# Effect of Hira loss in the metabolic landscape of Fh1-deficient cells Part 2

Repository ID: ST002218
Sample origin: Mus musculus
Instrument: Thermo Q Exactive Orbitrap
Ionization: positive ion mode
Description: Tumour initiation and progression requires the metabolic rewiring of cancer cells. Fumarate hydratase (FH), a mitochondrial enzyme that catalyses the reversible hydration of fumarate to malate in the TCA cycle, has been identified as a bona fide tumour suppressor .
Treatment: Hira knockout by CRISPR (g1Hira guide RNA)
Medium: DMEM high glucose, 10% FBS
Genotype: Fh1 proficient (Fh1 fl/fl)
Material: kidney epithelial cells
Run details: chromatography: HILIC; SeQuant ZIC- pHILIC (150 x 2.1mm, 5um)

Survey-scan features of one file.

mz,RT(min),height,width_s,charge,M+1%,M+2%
472.265,10.52,1.3e5,6,-,-,-
128.071,10.54,4.1e5,23,-,-,-
212.009,10.54,2.4e5,26,-,-,-
591.234,10.54,1.5e5,6,-,-,-
215.023,10.54,1.5e5,21,-,-,-
72.044,10.54,1.5e5,8,-,-,-
359.091,10.54,1.4e5,9,-,-,-
100.039,10.54,1.3e5,6,-,-,-
297.148,10.54,1.3e5,13,-,-,-
191.040,10.56,7.8e5,19,-,-,-
129.139,10.56,3.3e5,26,-,-,-
461.138,10.56,2.5e5,15,-,-,-
158.154,10.56,2.3e5,31,-,-,-
224.128,10.56,1.7e5,30,-,-,-
431.197,10.56,1.6e5,16,-,-,-
492.280,10.56,1.5e5,10,-,-,-
108.081,10.56,1.3e5,15,-,-,-
273.051,10.56,1.2e5,10,-,-,-
264.090,10.56,1.2e5,9,-,-,-
328.186,10.56,1.2e5,10,-,-,-
202.180,10.56,1.2e5,28,-,-,-
131.081,10.56,1.1e5,10,-,-,-
280.091,10.56,1.1e5,11,-,-,-
131.056,10.56,9.9e4,16,-,-,-
402.128,10.58,4.0e5,14,-,-,-
178.059,10.58,2.5e5,11,-,-,-
240.142,10.58,2.3e5,21,-,-,-
216.066,10.58,2.3e5,15,-,-,-
506.295,10.58,1.6e5,6,-,-,-
432.068,10.58,1.3e5,13,-,-,-
178.123,10.58,1.3e5,26,-,-,-
177.025,10.58,1.1e5,10,-,-,-
351.113,10.58,9.3e4,9,-,-,-
251.069,10.61,9.1e5,10,1,11,-
88.076,10.61,6.5e5,5,-,-,-
332.185,10.61,1.7e5,28,-,-,-
304.161,10.61,1.6e5,8,-,-,-
89.071,10.61,1.5e5,14,-,-,-
163.054,10.61,1.3e5,11,-,-,-
372.232,10.61,1.3e5,15,-,-,-
252.048,10.61,1.2e5,18,-,-,-
122.096,10.61,1.1e5,24,-,-,-
208.170,10.61,1.1e5,16,-,-,-
187.108,10.61,1.0e5,11,-,-,-
433.284,10.61,1.0e5,9,-,-,-
342.202,10.61,9.5e4,10,-,-,-
98.984,10.63,7.2e5,18,-,-,-
656.252,10.63,5.6e5,15,1,23,23
111.117,10.63,4.6e5,49,-,-,-
276.196,10.63,4.4e5,41,1,28,-
576.193,10.63,2.1e5,11,-,-,-
339.621,10.63,1.6e5,11,-,-,-
230.186,10.63,1.5e5,13,-,-,-
299.162,10.63,1.1e5,13,-,-,-
212.054,10.63,1.0e5,14,-,-,-
89.060,10.63,1.0e5,15,-,-,-
152.128,10.63,1.0e5,14,-,-,-
179.128,10.63,9.7e4,14,-,-,-
138.066,10.63,9.6e4,16,-,-,-
154.086,10.63,9.2e4,10,-,-,-
100.076,10.65,4.4e5,31,-,-,-
139.015,10.65,2.3e5,24,-,-,-
111.066,10.65,2.3e5,29,-,-,-
203.223,10.65,2.0e5,23,-,-,-
139.050,10.65,1.3e5,11,-,-,-
245.150,10.65,1.3e5,34,-,-,-
354.035,10.65,9.8e4,10,-,-,-
183.102,10.65,9.6e4,9,-,-,-
406.223,10.65,9.4e4,14,-,-,-
329.174,10.67,6.8e5,9,-,-,-
101.060,10.67,5.4e5,15,-,-,-
174.992,10.67,2.7e5,35,-,-,-
157.097,10.67,2.3e5,28,-,-,-
235.634,10.67,2.0e5,14,-,-,-
263.106,10.67,1.4e5,21,-,-,-
822.685,10.67,1.4e5,8,-,-,-
288.149,10.67,1.2e5,28,-,-,-
357.253,10.67,1.1e5,9,-,-,-
168.044,10.67,9.6e4,9,-,-,-
367.164,10.69,9.7e5,19,1,12,-
88.076,10.69,6.2e5,12,-,-,-
212.061,10.69,3.8e5,27,-,-,-
217.107,10.69,2.5e5,31,-,-,-
688.113,10.69,2.2e5,8,-,-,-
200.172,10.69,2.1e5,44,-,-,-
288.225,10.69,1.9e5,19,-,-,-
183.078,10.69,1.9e5,20,-,-,-
111.075,10.69,1.5e5,13,-,-,-
333.169,10.69,1.5e5,8,-,-,-
365.105,10.69,1.4e5,9,-,-,-
731.384,10.69,1.3e5,13,-,-,-
610.183,10.69,1.2e5,10,-,-,-
361.222,10.69,1.1e5,10,-,-,-
266.123,10.69,1.1e5,8,-,-,-
271.144,10.69,1.0e5,16,-,-,-
72.081,10.69,9.6e4,8,-,-,-
370.052,10.71,3.0e5,6,-,-,-
405.172,10.71,2.6e5,11,-,-,-
186.124,10.71,2.2e5,16,-,-,-
276.155,10.71,1.9e5,6,-,-,-
150.014,10.71,1.8e5,5,-,-,-
402.040,10.71,1.2e5,6,-,-,-
343.164,10.71,1.2e5,8,-,-,-
109.076,10.71,1.2e5,37,-,-,-
212.103,10.73,9.9e5,29,-,-,-
212.118,10.73,9.3e5,74,-,-,-
270.148,10.73,8.7e5,16,1,7,-
195.088,10.73,5.8e5,45,-,-,-
382.200,10.73,5.2e5,16,1,16,-
389.178,10.73,4.0e5,9,-,-,-
157.074,10.73,1.8e5,15,-,-,-
394.189,10.73,1.8e5,20,-,-,-
146.081,10.73,1.6e5,6,-,-,-
239.149,10.73,1.4e5,16,-,-,-
261.155,10.73,1.4e5,6,-,-,-
608.384,10.73,1.1e5,10,-,-,-
115.095,10.73,1.1e5,24,-,-,-
401.195,10.75,3.1e5,13,-,-,-
147.168,10.75,2.2e5,20,-,-,-
117.066,10.75,2.2e5,10,-,-,-
404.037,10.75,1.4e5,8,-,-,-
198.089,10.75,1.2e5,11,-,-,-
198.185,10.75,1.2e5,23,-,-,-
172.133,10.75,1.0e5,23,-,-,-
213.094,10.77,1.0e6,37,-,-,-
686.097,10.77,3.7e5,9,-,-,-
160.097,10.77,2.9e5,26,-,-,-
244.166,10.77,2.6e5,14,-,-,-
204.134,10.77,2.5e5,10,-,-,-
875.203,10.77,1.9e5,7,-,-,-
655.153,10.77,1.5e5,6,-,-,-
252.188,10.77,1.3e5,24,-,-,-
136.062,10.79,9.7e5,21,-,-,-
88.039,10.79,9.7e5,9,-,-,-
196.080,10.79,3.8e5,36,-,-,-
146.980,10.79,3.6e5,36,-,-,-
399.144,10.79,2.9e5,19,-,-,-
430.185,10.79,2.6e5,6,-,-,-
346.031,10.79,2.4e5,37,-,-,-
74.060,10.79,2.2e5,23,-,-,-
122.081,10.79,1.8e5,16,-,-,-
329.148,10.79,1.5e5,7,-,-,-
142.086,10.79,1.5e5,21,-,-,-
172.097,10.79,1.5e5,20,-,-,-
298.112,10.79,1.5e5,14,-,-,-
344.182,10.79,1.2e5,6,-,-,-
524.057,10.79,1.2e5,5,-,-,-
118.061,10.81,6.0e5,11,-,-,-
272.172,10.81,4.9e5,11,-,-,-
212.179,10.81,4.5e5,22,-,-,-
212.078,10.81,3.4e5,26,-,-,-
257.149,10.81,3.3e5,40,-,-,-
361.172,10.81,3.2e5,10,-,-,-
245.059,10.81,2.7e5,10,-,-,-
168.069,10.81,2.7e5,15,-,-,-
297.119,10.81,2.5e5,24,-,-,-
428.036,10.81,2.4e5,12,-,-,-
73.790,10.81,2.2e5,10,-,-,-
221.138,10.81,1.9e5,18,-,-,-
73.789,10.81,1.6e5,10,-,-,-
176.092,10.81,1.6e5,7,-,-,-
84.064,10.81,1.6e5,36,-,-,-
259.113,10.81,1.4e5,14,-,-,-
256.166,10.81,1.3e5,7,-,-,-
430.071,10.81,1.3e5,24,-,-,-
542.068,10.84,6.0e5,11,-,-,-
831.112,10.84,2.5e5,12,-,-,-
291.065,10.84,2.4e5,7,-,-,-
439.211,10.84,2.1e5,12,-,-,-
76.020,10.84,1.8e5,15,-,-,-
177.033,10.84,1.5e5,10,-,-,-
144.982,10.86,8.1e5,40,-,-,-
383.217,10.86,3.6e5,30,-,-,-
306.075,10.86,3.4e5,17,-,-,-
501.168,10.86,3.3e5,7,-,-,-
76.021,10.86,2.9e5,10,-,-,-
366.144,10.86,2.3e5,7,-,-,-
208.162,10.86,2.0e5,40,-,-,-
228.117,10.86,1.9e5,11,-,-,-
130.159,10.86,1.8e5,6,-,-,-
222.170,10.86,1.7e5,20,-,-,-
136.589,10.86,1.5e5,11,-,-,-
166.086,10.86,1.3e5,11,-,-,-
298.097,10.88,4.0e5,27,-,-,-
77.022,10.88,3.4e5,14,-,-,-
162.022,10.88,2.7e5,12,-,-,-
473.120,10.88,2.7e5,9,-,-,-
391.284,10.88,2.7e5,26,-,-,-
253.179,10.88,1.8e5,24,-,-,-
150.076,10.88,1.7e5,7,-,-,-
365.207,10.88,1.7e5,16,-,-,-
164.067,10.88,1.6e5,9,-,-,-
215.102,10.88,1.5e5,20,-,-,-
88.076,10.90,6.5e5,5,-,-,-
276.119,10.90,6.2e5,9,-,-,-
228.123,10.90,2.2e5,29,-,-,-
191.128,10.90,1.7e5,7,-,-,-
247.048,10.90,1.6e5,12,-,-,-
164.136,10.90,1.3e5,28,-,-,-
233.059,10.92,7.6e5,14,-,-,-
130.044,10.92,3.9e5,6,-,-,-
332.005,10.92,3.7e5,41,-,-,-
419.188,10.92,2.4e5,10,-,-,-
536.165,10.92,2.0e5,16,-,-,-
148.040,10.94,7.9e5,6,-,-,-
427.151,10.94,7.2e5,10,-,-,-
131.047,10.94,3.4e5,9,-,-,-
889.181,10.94,2.4e5,14,-,-,-
130.090,10.94,2.4e5,11,-,-,-
308.032,10.94,2.3e5,14,-,-,-
125.071,10.94,2.2e5,10,-,-,-
130.035,10.94,2.2e5,10,-,-,-
530.270,10.94,2.1e5,10,-,-,-
327.018,10.94,1.1e5,6,-,-,-
130.061,10.94,1.0e5,9,-,-,-
523.147,10.96,6.5e5,10,-,-,-
333.176,10.96,5.7e5,12,-,-,-
212.012,10.96,3.4e5,29,-,-,-
172.060,10.96,3.3e5,10,-,-,-
198.053,10.96,3.2e5,7,-,-,-
116.071,10.96,3.1e5,12,-,-,-
313.175,10.96,2.9e5,36,-,-,-
131.107,10.96,2.7e5,6,-,-,-
117.091,10.96,2.2e5,9,-,-,-
212.072,10.96,1.6e5,10,-,-,-
422.184,10.96,9.3e4,24,-,-,-
131.034,10.98,1.0e6,10,-,-,-
346.047,10.98,4.5e5,19,-,-,-
189.087,10.98,4.3e5,11,-,-,-
386.192,10.98,3.2e5,7,-,-,-
545.129,10.98,3.1e5,6,-,-,-
85.028,10.98,2.3e5,10,-,-,-
550.285,10.98,2.3e5,9,-,-,-
476.058,10.98,2.2e5,7,-,-,-
731.277,10.98,9.7e4,11,-,-,-
295.113,11.00,3.6e5,9,-,-,-
224.186,11.00,3.3e5,19,-,-,-
238.045,11.00,3.2e5,7,-,-,-
288.253,11.00,3.0e5,41,-,-,-
352.055,11.00,2.8e5,10,-,-,-
391.182,11.00,2.0e5,9,-,-,-
830.232,11.00,2.0e5,12,-,-,-
246.079,11.02,7.6e5,15,-,-,-
148.109,11.02,7.1e5,11,-,-,-
88.076,11.02,6.9e5,16,-,-,-
90.091,11.02,4.3e5,55,-,-,-
148.009,11.02,3.7e5,15,-,-,-
148.088,11.02,2.1e5,6,-,-,-
235.080,11.02,2.1e5,10,-,-,-
73.065,11.02,1.8e5,27,-,-,-
277.103,11.02,1.7e5,7,-,-,-
212.107,11.04,8.5e5,9,-,-,-
541.161,11.04,6.5e5,25,1,13,-
86.060,11.04,5.3e5,9,-,-,-
380.130,11.04,4.1e5,5,-,-,-
830.945,11.04,4.0e5,10,-,-,-
190.071,11.04,3.5e5,7,-,-,-
255.058,11.04,3.1e5,5,-,-,-
151.096,11.04,3.0e5,14,-,-,-
329.193,11.04,1.9e5,10,-,-,-
490.177,11.06,7.3e5,7,-,-,-
400.244,11.06,4.9e5,45,-,-,-
271.090,11.06,4.1e5,5,-,-,-
391.193,11.06,3.2e5,6,-,-,-
309.129,11.06,3.1e5,6,-,-,-
556.192,11.06,2.8e5,5,-,-,-
164.092,11.06,2.5e5,6,-,-,-
404.236,11.06,2.0e5,12,-,-,-
89.071,11.06,1.7e5,14,-,-,-
365.105,11.08,8.9e5,7,-,-,-
460.196,11.08,5.6e5,6,-,-,-
304.114,11.08,5.3e5,7,-,-,-
347.170,11.08,2.1e5,6,-,-,-
122.096,11.08,1.5e5,10,-,-,-
822.308,11.08,1.3e5,6,-,-,-
513.139,11.10,1.1e6,6,-,-,-
263.087,11.13,1.0e6,7,-,-,-
432.173,11.13,4.9e5,4,-,-,-
489.196,11.15,4.6e5,7,-,-,-
183.869,11.17,5.6e5,15,-,-,-
104.107,11.19,9.7e5,6,-,-,-
831.280,11.19,3.9e5,16,-,-,-
98.983,11.19,3.3e5,9,-,-,-
86.095,11.19,2.8e5,11,-,-,-
123.040,11.19,2.2e5,9,-,-,-
367.334,11.19,2.0e5,14,-,-,-
733.271,11.21,7.4e5,6,-,-,-
91.988,11.21,2.2e5,12,-,-,-
561.197,11.21,1.9e5,11,-,-,-
71.072,11.23,2.3e5,7,-,-,-
579.230,11.25,8.7e5,16,-,-,-
156.042,11.25,7.3e5,15,-,-,-
187.081,11.25,7.2e5,17,-,-,-
162.076,11.25,6.4e5,9,-,-,-
768.122,11.25,4.1e5,7,-,-,-
560.216,11.25,2.2e5,14,-,-,-
86.096,11.27,6.0e5,11,-,-,-
116.034,11.27,5.5e5,9,-,-,-
264.048,11.27,3.9e5,12,-,-,-
80.973,11.27,2.4e5,11,-,-,-
339.108,11.29,1.1e6,20,-,-,-
118.086,11.29,9.8e5,15,-,-,-
377.150,11.29,8.2e5,29,-,-,-
166.026,11.29,5.9e5,16,-,-,-
572.186,11.29,3.7e5,12,-,-,-
242.126,11.29,1.8e5,16,-,-,-
78.380,11.29,1.2e5,10,-,-,-
91.784,11.31,2.9e5,15,-,-,-
592.161,11.31,1.6e5,12,-,-,-
476.161,11.33,4.7e5,11,-,-,-
224.186,11.33,4.6e5,393,-,-,-
425.044,11.33,4.2e5,10,-,-,-
831.115,11.33,4.2e5,8,-,-,-
696.204,11.33,1.7e5,10,-,-,-
344.228,11.35,3.0e5,33,-,-,-
492.160,11.37,3.5e5,6,-,-,-
297.588,11.37,3.2e5,6,-,-,-
325.113,11.40,8.4e5,17,-,-,-
163.060,11.40,5.2e5,15,-,-,-
456.201,11.42,1.0e6,10,-,-,-
548.171,11.42,8.6e5,11,1,20,-
285.119,11.42,4.0e5,7,-,-,-
242.077,11.42,2.3e5,8,-,-,-
513.139,11.44,8.1e5,18,1,25,-
606.248,11.44,3.9e5,15,-,-,-
74.096,11.46,1.1e6,24,-,-,-
141.113,11.46,4.5e5,113,-,-,-
219.097,11.46,2.7e5,10,-,-,-
204.087,11.46,2.6e5,8,-,-,-
235.154,11.46,2.5e5,15,-,-,-
160.097,11.46,2.2e5,188,-,-,-
79.021,11.48,1.1e6,29,-,-,-
88.076,11.48,9.0e5,26,-,-,-
473.139,11.48,3.0e5,18,-,-,-
81.045,11.48,2.9e5,23,-,-,-
100.112,11.48,2.9e5,26,-,-,-
296.116,11.48,2.7e5,24,-,-,-
184.114,11.48,2.3e5,5,-,-,-
831.364,11.48,2.2e5,11,-,-,-
576.193,11.50,3.8e5,10,-,-,-
113.107,11.52,7.5e5,15,-,-,-
767.258,11.52,2.6e5,10,-,-,-
131.107,11.52,2.4e5,89,-,-,-
830.860,11.52,2.1e5,13,3,196,-
247.092,11.52,1.6e5,6,-,-,-
610.232,11.54,1.1e6,18,1,31,13
158.154,11.54,2.6e5,25,-,-,-
215.023,11.54,2.3e5,20,-,-,-
129.066,11.54,1.4e5,11,-,-,-
192.032,11.56,4.0e5,8,-,-,-
212.127,11.56,2.3e5,5,-,-,-
90.055,11.56,2.2e5,31,-,-,-
123.040,11.56,2.1e5,18,-,-,-
208.163,11.56,1.9e5,11,-,-,-
348.070,11.58,1.0e6,19,1,13,-
271.103,11.58,5.6e5,9,-,-,-
298.096,11.58,4.6e5,21,-,-,-
531.136,11.58,3.2e5,14,-,-,-
767.106,11.58,2.2e5,6,-,-,-
246.079,11.58,1.8e5,29,-,-,-
564.358,11.58,1.7e5,107,-,-,-
306.075,11.58,1.7e5,18,-,-,-
112.087,11.58,1.6e5,13,-,-,-
146.027,11.58,1.6e5,8,-,-,-
108.081,11.58,1.3e5,23,-,-,-
559.158,11.61,5.7e5,23,-,-,-
378.069,11.61,5.5e5,9,-,-,-
489.114,11.61,4.3e5,9,-,-,-
246.108,11.61,3.1e5,9,-,-,-
282.118,11.61,2.6e5,10,-,-,-
227.064,11.61,2.6e5,6,-,-,-
139.018,11.61,1.8e5,41,-,-,-
221.138,11.61,1.5e5,87,-,-,-
101.071,11.61,1.5e5,25,-,-,-
158.096,11.61,1.4e5,30,-,-,-
320.243,11.61,1.2e5,18,-,-,-
300.201,11.61,1.1e5,20,-,-,-
173.021,11.63,9.4e5,9,-,-,-
423.183,11.63,8.9e5,43,1,16,12
212.081,11.63,2.7e5,10,-,-,-
416.169,11.63,2.5e5,6,-,-,-
302.063,11.63,2.2e5,9,-,-,-
107.070,11.63,2.0e5,46,-,-,-
82.052,11.63,1.9e5,14,-,-,-
404.187,11.63,1.8e5,34,-,-,-
188.055,11.63,1.5e5,6,-,-,-
275.258,11.63,1.5e5,16,-,-,-
400.050,11.63,1.3e5,6,-,-,-
122.096,11.63,1.2e5,34,-,-,-
431.197,11.63,1.2e5,24,-,-,-
171.076,11.65,3.3e5,5,-,-,-
414.163,11.65,2.7e5,9,-,-,-
355.011,11.65,2.2e5,9,-,-,-
195.003,11.65,1.8e5,9,-,-,-
131.053,11.65,1.8e5,11,-,-,-
148.080,11.65,1.7e5,21,-,-,-
228.037,11.65,1.6e5,15,-,-,-
331.076,11.65,1.4e5,15,-,-,-
288.150,11.65,1.1e5,24,-,-,-
150.113,11.65,1.1e5,16,-,-,-
